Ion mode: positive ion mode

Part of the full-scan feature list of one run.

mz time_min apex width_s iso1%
169.009 1.66 7.9e0 5 -
143.036 1.67 1.1e1 5 -
182.959 1.67 5.1e0 3 -
142.970 1.68 1.4e1 5 -
104.108 1.70 1.3e1 7 -
381.080 1.70 1.1e1 5 -
114.972 1.72 1.5e1 6 -
128.953 1.73 2.8e1 10 -
145.048 1.73 3.0e0 5 -
159.976 1.73 7.1e0 6 -
145.929 1.75 1.2e1 8 -
143.030 1.76 1.4e1 4 -
117.938 1.76 8.7e0 6 -
187.102 1.77 1.1e1 3 -
101.024 1.77 7.1e0 4 -
246.140 1.78 1.7e1 5 -
305.969 1.78 1.1e1 4 -
124.050 1.78 3.0e1 6 -
148.060 1.78 1.5e1 3 -
172.065 1.78 1.5e1 3 -
514.127 1.79 3.8e1 3 -
538.139 1.79 2.6e1 3 -
344.085 1.79 7.7e0 5 -
696.087 1.80 3.6e1 3 -
278.562 1.80 6.1e0 3 -
111.024 1.81 1.1e1 4 -
203.055 1.81 4.1e0 4 -
487.049 1.82 1.2e1 4 -
229.156 1.83 3.6e1 10 -
115.036 1.83 9.1e0 4 -
337.996 1.84 6.1e0 5 -
121.064 1.86 5.1e0 4 -
199.940 1.87 1.8e1 3 -
119.048 1.88 3.9e1 3 -
485.115 1.88 1.1e1 4 -
309.099 1.88 1.1e1 3 -
287.981 1.88 6.0e0 8 -
189.957 1.89 3.8e1 4 -
644.179 1.89 6.1e0 3 -
298.567 1.89 1.2e1 3 -
141.004 1.89 7.1e0 3 -
113.964 1.90 3.8e1 8 -
128.951 1.90 3.0e1 6 -
430.151 1.91 2.2e1 3 -
188.055 1.91 1.4e1 3 -
111.017 1.91 1.2e1 3 -
322.090 1.92 1.9e1 3 -
189.126 1.92 1.8e1 4 -
114.970 1.92 1.0e1 2 -
130.966 1.93 4.3e1 9 -
169.014 1.93 3.2e1 5 -
186.958 1.93 1.8e1 7 -
113.967 1.94 3.7e1 8 -
182.966 1.94 8.1e0 3 -
449.221 1.95 1.8e1 3 -
252.075 1.95 1.6e1 3 -
158.006 1.95 1.4e1 3 -
149.035 1.95 5.1e0 4 -
121.064 1.97 2.1e1 4 -
143.957 1.97 8.7e0 3 -
112.957 1.97 7.1e0 4 -
137.064 1.98 4.2e1 5 -
484.105 1.99 4.1e0 7 -
114.968 2.00 9.1e0 6 -
128.955 2.00 4.2e1 10 -
165.053 2.00 7.1e0 4 -
127.035 2.00 4.5e0 4 -
702.116 2.01 1.5e1 4 -
285.107 2.04 3.3e1 4 -
259.077 2.04 5.1e0 4 -
186.077 2.06 2.2e1 3 -
435.210 2.06 8.8e0 3 -
110.021 2.07 5.1e0 7 -
450.089 2.08 2.7e0 4 -
260.161 2.10 1.4e1 2 -
136.060 2.10 1.0e1 6 -
148.063 2.10 4.8e0 9 -
149.951 2.10 4.7e0 5 -
126.951 2.10 4.1e0 5 -
128.950 2.11 4.3e1 6 -
184.061 2.11 1.8e1 4 -
159.968 2.11 1.0e1 5 -
182.962 2.11 8.7e0 5 -
113.967 2.11 3.7e1 5 -
241.154 2.12 1.5e1 3 -
241.884 2.12 6.7e0 5 -
308.067 2.13 5.1e0 3 -
397.030 2.13 4.1e0 7 -
422.113 2.15 3.4e1 2 -
384.007 2.15 1.7e1 3 -
275.983 2.15 1.0e1 4 -
112.962 2.15 1.0e1 5 -
169.016 2.15 6.1e0 6 -
143.964 2.16 1.6e1 4 -
157.996 2.16 1.2e1 5 -
189.961 2.16 4.1e0 5 -
374.190 2.16 3.0e0 4 -
195.914 2.17 6.1e0 4 -
355.036 2.17 3.0e0 6 -
182.969 2.18 9.1e0 3 -
139.963 2.18 7.6e0 3 -
166.088 2.19 9.1e0 6 -
117.933 2.19 8.2e0 8 -
387.011 2.19 3.0e0 4 -
111.015 2.20 1.3e1 5 -
139.023 2.20 4.1e0 2 -
145.930 2.22 1.9e1 5 -
130.012 2.22 7.1e0 5 -
355.036 2.22 3.0e0 6 -
304.155 2.22 1.4e1 4 -
163.092 2.23 4.1e0 6 -
186.959 2.24 2.9e1 5 -
137.064 2.24 1.1e1 2 -
112.017 2.24 1.0e1 7 -
115.965 2.25 1.3e1 6 -
179.074 2.25 6.3e0 4 -
355.154 2.25 5.5e0 5 -
156.966 2.26 1.1e1 6 -
160.076 2.27 3.1e1 3 -
100.507 2.27 7.1e0 5 -
181.070 2.28 2.2e1 3 -
114.974 2.28 1.3e1 9 -
166.085 2.28 1.3e1 3 -
140.049 2.30 2.1e1 3 -
110.014 2.30 1.0e1 7 -
104.105 2.30 5.1e0 8 -
165.055 2.31 9.1e0 3 -
368.166 2.31 3.0e0 4 -
143.961 2.32 1.2e1 3 -
112.963 2.32 7.1e0 8 -
115.961 2.33 1.7e1 6 -
283.133 2.33 4.1e1 3 -
145.928 2.34 1.6e1 3 -
243.049 2.35 7.2e0 4 -
112.959 2.36 1.3e1 4 -
159.964 2.38 1.1e1 4 -
215.141 2.38 2.1e1 5 -
102.013 2.39 6.9e0 4 -
111.021 2.40 1.6e1 4 -
158.004 2.40 1.5e1 4 -
120.081 2.40 1.2e1 4 -
112.016 2.40 9.2e0 4 -
179.048 2.41 1.7e1 5 -
143.952 2.41 1.0e1 5 -
114.069 2.41 3.0e0 3 -
169.047 2.44 2.4e1 4 -
110.017 2.44 1.2e1 4 -
366.118 2.44 3.0e0 3 -
102.016 2.45 5.1e0 5 -
111.019 2.47 2.9e1 21 -
114.969 2.47 1.7e1 4 -
158.006 2.47 1.7e1 6 -
139.972 2.47 6.5e0 5 -
112.962 2.49 1.1e1 7 -
171.150 2.49 1.0e1 4 -
130.016 2.50 9.2e0 5 -
117.934 2.50 8.1e0 4 -
126.959 2.50 5.1e0 2 -
182.958 2.51 8.8e0 3 -
150.059 2.54 7.1e0 5 -
120.776 2.55 4.1e0 3 -
100.012 2.56 4.1e0 3 -
100.510 2.58 1.4e1 3 -
159.966 2.58 9.1e0 9 -
307.070 2.58 7.1e0 5 -
100.076 2.58 6.1e0 3 -
195.927 2.58 5.1e0 2 -
348.174 2.59 1.5e1 3 -
111.985 2.59 1.4e1 3 -
158.003 2.60 1.8e1 6 -
202.942 2.60 8.1e0 4 -
165.048 2.60 3.0e0 4 -
185.118 2.60 4.1e0 3 -
131.972 2.61 7.1e0 4 -
127.958 2.61 3.0e0 5 -
295.135 2.62 2.9e1 4 -
317.191 2.64 2.8e1 4 -
143.957 2.64 1.1e1 4 -
115.965 2.65 1.5e1 4 -
422.151 2.65 6.1e0 4 -
141.007 2.66 7.1e0 4 -
165.055 2.66 1.3e1 4 -
419.203 2.66 4.0e0 6 -
382.166 2.67 1.9e1 3 -
130.048 2.68 6.1e0 4 -
155.971 2.68 4.1e0 7 -
143.961 2.70 1.3e1 3 -
173.129 2.72 2.9e1 3 -
210.932 2.72 6.1e0 5 -
149.032 2.72 6.1e0 3 -
110.016 2.73 9.1e0 16 -
522.207 2.73 9.1e0 4 -
111.522 2.73 3.0e0 5 -
135.947 2.74 4.1e0 3 -
185.168 2.74 3.0e0 3 -
114.076 2.76 6.1e0 3 -
102.090 2.76 6.1e0 5 -
130.008 2.77 1.1e1 9 -
177.049 2.77 8.1e0 5 -
317.140 2.77 3.0e0 5 -
